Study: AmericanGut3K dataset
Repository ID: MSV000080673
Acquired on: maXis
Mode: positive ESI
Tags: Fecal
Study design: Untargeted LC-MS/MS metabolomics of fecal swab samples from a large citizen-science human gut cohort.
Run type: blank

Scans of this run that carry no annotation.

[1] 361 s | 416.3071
<peaks>
416.307: 513
367.268: 50
340.208: 39
337.234: 40
334.285: 38
326.147: 37
291.216: 57
233.175: 310
212.157: 35
204.156: 124
193.133: 38
191.086: 36
175.133: 782
166.133: 86
161.090: 39
157.127: 38
146.113: 142
137.107: 40
127.114: 40
121.064: 34
119.085: 45
118.095: 54
117.091: 999
115.075: 110
108.085: 97
101.098: 70
99.079: 165
87.045: 36
</peaks>

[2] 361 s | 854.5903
<peaks>
854.589: 999
851.642: 23
850.635: 40
</peaks>

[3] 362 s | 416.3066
<peaks>
416.309: 355
414.367: 24
407.305: 39
367.263: 44
362.238: 22
349.260: 35
292.210: 27
291.215: 83
291.137: 21
283.212: 25
234.177: 49
233.175: 116
176.136: 54
175.133: 789
166.127: 21
162.080: 21
161.145: 23
157.121: 38
146.111: 158
137.104: 37
136.969: 24
119.049: 27
118.096: 99
117.091: 999
115.074: 64
108.085: 37
99.082: 119
77.060: 21
</peaks>

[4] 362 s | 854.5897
<peaks>
854.589: 999
850.638: 34
</peaks>

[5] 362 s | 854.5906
<peaks>
854.589: 999
851.636: 20
850.635: 31
117.090: 11
</peaks>

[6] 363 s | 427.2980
<peaks>
425.276: 113
425.244: 125
407.306: 89
407.266: 70
389.252: 87
373.344: 72
331.213: 171
326.299: 94
315.176: 128
309.236: 140
300.986: 101
291.217: 260
261.170: 84
255.154: 113
254.116: 125
239.168: 82
233.175: 474
186.125: 424
178.078: 72
175.132: 587
160.883: 128
143.095: 84
136.118: 77
118.096: 91
117.090: 999
101.096: 67
99.078: 205
81.033: 455
</peaks>

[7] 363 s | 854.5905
<peaks>
854.590: 999
851.639: 25
850.636: 36
117.091: 14
</peaks>

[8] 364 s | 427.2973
<peaks>
410.347: 56
389.239: 47
371.246: 55
366.289: 43
349.259: 119
313.196: 51
292.109: 45
291.209: 67
281.129: 41
278.699: 45
278.114: 44
234.189: 50
233.174: 352
220.181: 72
186.121: 146
175.133: 518
163.111: 40
157.103: 91
144.050: 40
139.109: 40
123.118: 64
117.092: 999
108.088: 66
103.050: 45
99.078: 85
82.035: 40
81.030: 346
77.063: 83
</peaks>

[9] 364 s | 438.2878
<peaks>
438.288: 999
435.784: 23
435.232: 12
421.313: 21
405.262: 12
379.247: 12
362.177: 12
358.354: 13
345.199: 16
329.190: 22
283.172: 23
250.099: 13
244.168: 12
231.110: 14
215.147: 11
205.111: 12
191.141: 14
186.130: 40
177.105: 11
166.093: 12
153.083: 12
149.027: 12
131.081: 11
127.116: 12
123.080: 17
117.089: 26
117.070: 12
81.032: 14
</peaks>

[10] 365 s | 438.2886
<peaks>
438.289: 999
417.275: 17
404.978: 16
357.357: 14
331.204: 19
329.180: 17
309.203: 14
299.285: 17
295.223: 16
285.118: 25
271.157: 14
244.149: 14
233.181: 29
232.143: 14
218.155: 14
199.172: 14
198.964: 18
177.090: 14
174.107: 25
167.079: 20
161.130: 17
157.106: 15
137.132: 18
135.112: 15
117.095: 34
111.080: 16
101.057: 14
97.099: 16
</peaks>

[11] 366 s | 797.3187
<peaks>
797.316: 999
795.540: 160
795.349: 31
794.547: 55
793.521: 220
711.308: 36
637.611: 28
625.243: 85
619.218: 34
539.212: 50
459.247: 32
453.168: 59
423.235: 29
422.234: 79
421.235: 85
419.259: 27
369.155: 28
367.136: 179
321.144: 39
281.101: 181
276.274: 28
225.017: 27
217.192: 31
196.124: 28
195.063: 125
185.099: 35
156.074: 31
98.065: 28
</peaks>

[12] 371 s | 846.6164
<peaks>
846.619: 999
832.604: 26
831.601: 98
705.572: 21
501.215: 27
465.352: 29
435.065: 23
407.293: 50
399.252: 23
381.243: 29
367.274: 21
356.017: 21
349.259: 19
343.262: 20
291.210: 26
291.082: 21
233.172: 64
231.158: 21
175.134: 176
173.112: 44
157.121: 49
148.122: 22
143.964: 20
133.085: 29
127.152: 20
118.094: 42
117.091: 465
115.076: 246
</peaks>

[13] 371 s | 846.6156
<peaks>
846.614: 999
831.617: 65
829.598: 33
523.388: 24
488.443: 22
475.195: 22
377.270: 22
350.257: 22
349.259: 20
304.159: 25
292.227: 22
291.222: 59
285.101: 21
243.284: 22
233.174: 29
185.080: 20
176.136: 40
175.218: 22
175.132: 185
173.119: 41
129.094: 23
118.101: 27
118.075: 19
117.091: 285
115.074: 76
101.095: 58
100.084: 31
99.079: 33
</peaks>

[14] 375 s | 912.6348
<peaks>
912.633: 999
909.675: 19
908.676: 84
243.291: 13
242.285: 15
175.130: 11
117.091: 33
102.103: 15
</peaks>

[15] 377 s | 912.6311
<peaks>
912.632: 999
909.676: 27
908.680: 59
117.090: 21
</peaks>

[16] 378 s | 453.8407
<peaks>
451.266: 31
435.333: 22
407.307: 62
389.256: 31
371.239: 39
331.210: 51
313.204: 32
291.224: 60
242.284: 59
241.217: 47
234.175: 61
233.174: 293
215.136: 38
193.139: 30
186.123: 154
177.149: 32
175.132: 491
157.106: 22
146.112: 87
135.101: 91
133.085: 23
117.091: 999
115.076: 116
101.095: 58
99.080: 64
81.031: 183
80.898: 27
76.079: 34
</peaks>

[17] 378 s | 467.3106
<peaks>
467.311: 999
465.327: 12
465.280: 20
464.324: 11
464.298: 17
451.359: 20
449.352: 16
447.288: 14
413.293: 12
391.342: 12
389.264: 13
331.209: 11
313.199: 24
302.715: 10
245.181: 15
242.284: 20
233.178: 23
227.196: 30
227.169: 12
223.168: 13
215.146: 44
207.094: 10
186.124: 49
175.133: 40
145.102: 10
117.090: 78
111.005: 11
81.029: 13
</peaks>

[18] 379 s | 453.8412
<peaks>
445.318: 42
426.312: 51
407.305: 44
389.256: 88
368.281: 42
349.262: 37
332.214: 37
331.217: 44
291.219: 91
283.190: 44
273.173: 51
262.198: 48
241.217: 131
234.183: 47
233.173: 303
215.144: 62
213.167: 42
204.156: 37
186.128: 126
176.140: 44
175.134: 417
157.118: 47
153.007: 43
135.100: 40
117.091: 999
115.074: 100
81.031: 176
77.062: 48
</peaks>

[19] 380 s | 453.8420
<peaks>
447.294: 71
445.321: 43
407.297: 100
389.247: 117
349.259: 50
313.193: 66
309.227: 49
292.221: 61
291.216: 210
291.181: 52
242.286: 70
241.218: 137
234.174: 81
233.177: 516
215.136: 42
204.153: 156
186.124: 122
176.136: 120
175.133: 999
157.104: 132
146.113: 203
137.107: 61
118.098: 40
117.091: 992
115.071: 53
108.085: 113
99.080: 175
81.031: 145
</peaks>

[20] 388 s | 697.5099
<peaks>
697.510: 108
695.442: 23
694.481: 29
399.249: 31
319.223: 24
291.220: 41
274.208: 22
273.206: 69
243.291: 24
242.285: 63
233.171: 99
229.003: 25
216.165: 66
215.163: 347
175.135: 96
173.123: 20
159.140: 43
158.125: 64
157.122: 999
117.088: 90
115.077: 100
101.093: 53
100.083: 57
99.080: 536
</peaks>

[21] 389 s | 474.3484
<peaks>
474.347: 145
420.237: 137
419.237: 478
367.270: 35
364.174: 158
363.172: 667
309.232: 48
308.118: 49
307.112: 430
307.063: 37
291.213: 56
252.051: 122
251.046: 777
242.286: 120
234.178: 37
233.174: 156
204.155: 87
176.135: 57
175.133: 635
146.114: 126
137.109: 89
135.103: 76
119.095: 39
118.096: 109
117.091: 999
115.075: 133
108.085: 99
99.080: 63
</peaks>

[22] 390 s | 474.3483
<peaks>
474.348: 81
420.239: 97
419.235: 326
407.302: 20
364.176: 71
363.171: 261
349.257: 44
308.113: 27
307.109: 202
291.215: 86
252.051: 41
251.045: 243
242.286: 32
234.179: 41
233.176: 274
204.154: 79
176.136: 53
175.133: 682
166.125: 25
146.111: 120
137.108: 34
135.101: 32
118.094: 112
117.091: 999
115.076: 67
108.087: 37
101.097: 34
99.080: 78
</peaks>

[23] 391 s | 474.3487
<peaks>
420.239: 51
419.234: 182
363.171: 176
349.260: 45
309.227: 20
308.110: 25
307.111: 113
291.216: 68
251.047: 134
234.181: 27
233.174: 260
204.155: 64
176.137: 65
175.133: 699
157.123: 20
146.113: 155
137.107: 44
135.100: 27
118.095: 102
117.091: 999
115.076: 58
108.086: 33
99.080: 60
</peaks>

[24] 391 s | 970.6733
<peaks>
970.673: 999
968.728: 13
967.724: 24
966.724: 61
242.288: 10
117.090: 11
</peaks>

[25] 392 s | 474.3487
<peaks>
420.233: 44
419.235: 133
407.301: 21
364.176: 34
363.172: 131
349.261: 42
307.110: 81
291.215: 67
251.185: 25
251.047: 88
234.179: 44
233.174: 234
204.154: 74
176.136: 40
175.133: 642
146.112: 106
137.106: 50
135.101: 33
118.094: 65
117.091: 999
115.076: 48
108.086: 75
101.097: 30
99.081: 70
</peaks>

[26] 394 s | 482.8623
<peaks>
466.387: 130
465.377: 329
407.300: 40
367.277: 40
349.253: 72
313.202: 51
291.217: 88
283.175: 298
273.184: 47
243.293: 47
242.286: 65
233.175: 396
215.145: 80
204.154: 91
186.122: 152
177.108: 42
176.138: 41
175.133: 650
157.103: 50
137.109: 57
133.085: 155
118.097: 74
117.091: 999
115.074: 60
101.097: 41
99.082: 83
89.061: 115
81.032: 61
</peaks>

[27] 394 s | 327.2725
<peaks>
327.272: 999
311.314: 36
310.310: 192
310.269: 13
309.264: 29
293.289: 30
282.281: 27
249.258: 23
245.191: 14
173.097: 13
147.082: 27
135.121: 11
131.090: 12
125.135: 12
123.120: 19
119.048: 11
113.026: 30
111.119: 10
97.098: 10
96.014: 13
95.088: 13
95.016: 302
89.071: 33
83.087: 11
81.072: 17
79.003: 20
78.011: 10
77.006: 322
</peaks>

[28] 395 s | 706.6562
<peaks>
706.657: 464
704.535: 39
703.538: 74
686.514: 21
367.270: 22
243.288: 189
242.285: 999
133.087: 21
89.060: 57
</peaks>

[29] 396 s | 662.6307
<peaks>
662.632: 414
660.513: 49
659.513: 152
642.491: 32
243.289: 160
242.284: 999
133.085: 22
89.060: 29
</peaks>

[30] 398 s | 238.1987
<peaks>
233.182: 54
221.177: 39
220.208: 60
215.183: 999
197.169: 74
178.158: 59
169.139: 59
154.146: 42
151.116: 81
143.145: 40
143.114: 59
135.097: 42
134.104: 43
133.105: 673
116.096: 168
115.093: 363
113.058: 47
112.077: 46
109.103: 43
105.073: 132
98.094: 43
95.083: 50
93.072: 63
91.057: 106
89.063: 57
85.100: 59
83.087: 44
75.025: 107
</peaks>

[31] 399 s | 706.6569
<peaks>
706.656: 438
704.546: 34
703.543: 101
243.288: 150
242.284: 999
133.086: 31
89.058: 36
</peaks>

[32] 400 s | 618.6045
<peaks>
618.606: 212
616.489: 52
615.488: 126
598.463: 42
558.013: 47
540.004: 96
477.988: 44
475.991: 47
455.986: 29
415.977: 24
413.976: 38
393.969: 72
377.324: 25
331.953: 38
290.929: 24
289.944: 44
287.947: 29
274.932: 38
267.941: 26
265.946: 24
246.923: 31
245.937: 54
244.292: 24
243.939: 31
243.288: 185
242.284: 999
212.914: 23
89.060: 35
</peaks>

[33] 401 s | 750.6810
<peaks>
750.683: 702
244.290: 22
243.287: 216
242.284: 999
157.125: 32
</peaks>

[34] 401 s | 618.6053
<peaks>
618.604: 192
616.488: 42
615.488: 89
598.466: 29
558.015: 69
540.007: 144
477.991: 72
475.992: 52
455.989: 57
415.971: 24
413.976: 36
393.969: 52
351.960: 37
331.952: 61
329.957: 27
311.948: 21
289.943: 45
287.949: 29
285.952: 34
274.933: 38
267.943: 52
247.933: 52
246.919: 45
245.935: 54
243.939: 25
243.288: 178
242.284: 999
133.087: 21
</peaks>

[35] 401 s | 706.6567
<peaks>
706.657: 527
703.534: 41
243.287: 204
242.284: 999
</peaks>

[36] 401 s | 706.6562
<peaks>
706.656: 395
703.536: 21
243.288: 162
242.284: 999
</peaks>

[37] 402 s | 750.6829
<peaks>
750.682: 504
747.562: 24
243.288: 187
242.284: 999
157.121: 29
</peaks>

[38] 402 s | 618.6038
<peaks>
618.605: 198
615.487: 70
558.015: 45
540.008: 91
477.989: 51
475.995: 42
455.989: 28
413.976: 28
393.971: 41
377.326: 21
351.957: 22
331.957: 36
290.924: 26
289.945: 24
288.932: 22
287.946: 34
274.931: 22
269.934: 31
247.932: 28
246.919: 30
245.938: 44
243.288: 212
242.285: 999
89.060: 20
</peaks>

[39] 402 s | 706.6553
<peaks>
706.657: 802
703.541: 29
465.377: 31
243.288: 180
242.284: 999
</peaks>

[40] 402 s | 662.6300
<peaks>
662.630: 385
659.518: 34
421.351: 24
244.290: 22
243.287: 178
242.284: 999
</peaks>

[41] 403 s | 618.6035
<peaks>
618.602: 231
615.486: 36
558.014: 27
540.006: 59
475.989: 21
455.990: 26
393.969: 24
331.952: 21
287.946: 22
247.934: 22
245.938: 30
243.287: 190
242.284: 999
</peaks>

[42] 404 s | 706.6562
<peaks>
706.656: 573
703.535: 34
465.379: 22
243.287: 189
242.284: 999
</peaks>

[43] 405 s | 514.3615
<peaks>
475.301: 37
447.292: 35
429.285: 40
407.322: 30
389.250: 54
371.242: 36
363.171: 49
349.254: 44
292.220: 61
291.216: 85
273.186: 56
255.155: 31
251.048: 42
244.163: 42
242.286: 38
234.180: 43
233.175: 250
215.143: 81
204.156: 98
186.124: 281
175.134: 462
157.105: 69
118.094: 98
117.090: 999
115.074: 72
99.081: 29
81.031: 155
77.059: 36
</peaks>

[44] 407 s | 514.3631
<peaks>
503.319: 26
475.300: 60
447.295: 39
429.280: 36
407.295: 34
390.254: 23
389.248: 45
363.168: 23
349.256: 27
313.202: 42
291.217: 125
251.186: 23
244.167: 41
242.280: 27
234.179: 33
233.174: 271
215.145: 106
204.155: 71
186.123: 261
175.133: 463
157.124: 32
157.103: 59
137.106: 24
118.093: 62
117.091: 999
115.077: 78
99.081: 70
81.030: 139
</peaks>

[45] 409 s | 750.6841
<peaks>
750.681: 465
244.287: 22
243.288: 181
242.285: 999
133.085: 25
</peaks>

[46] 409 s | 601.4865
<peaks>
601.487: 999
598.461: 78
299.106: 78
283.087: 117
281.109: 159
281.088: 96
267.092: 84
247.013: 77
243.287: 110
242.288: 263
233.180: 93
228.999: 388
214.983: 223
214.001: 93
213.005: 220
198.991: 230
198.010: 133
197.010: 220
194.995: 110
180.000: 151
178.999: 125
177.111: 107
175.131: 119
164.984: 127
133.084: 185
117.093: 235
115.072: 129
89.058: 148
</peaks>

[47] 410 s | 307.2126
<peaks>
307.212: 999
305.245: 451
305.159: 69
289.205: 78
265.161: 52
248.200: 46
240.113: 90
239.112: 268
223.115: 288
213.244: 51
197.188: 46
189.025: 77
172.012: 92
171.014: 704
167.090: 52
161.137: 55
155.017: 241
153.003: 220
145.066: 49
137.010: 182
127.153: 43
125.100: 61
125.081: 59
121.014: 184
119.999: 65
107.069: 231
99.045: 81
89.061: 68
</peaks>

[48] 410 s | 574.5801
<peaks>
574.576: 44
243.288: 181
242.284: 999
</peaks>

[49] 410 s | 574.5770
<peaks>
574.576: 48
243.288: 197
242.284: 999
</peaks>

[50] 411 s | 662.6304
<peaks>
662.630: 388
643.589: 21
421.350: 22
243.288: 161
242.284: 999
</peaks>

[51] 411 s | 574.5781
<peaks>
574.577: 48
243.288: 151
242.284: 999
</peaks>
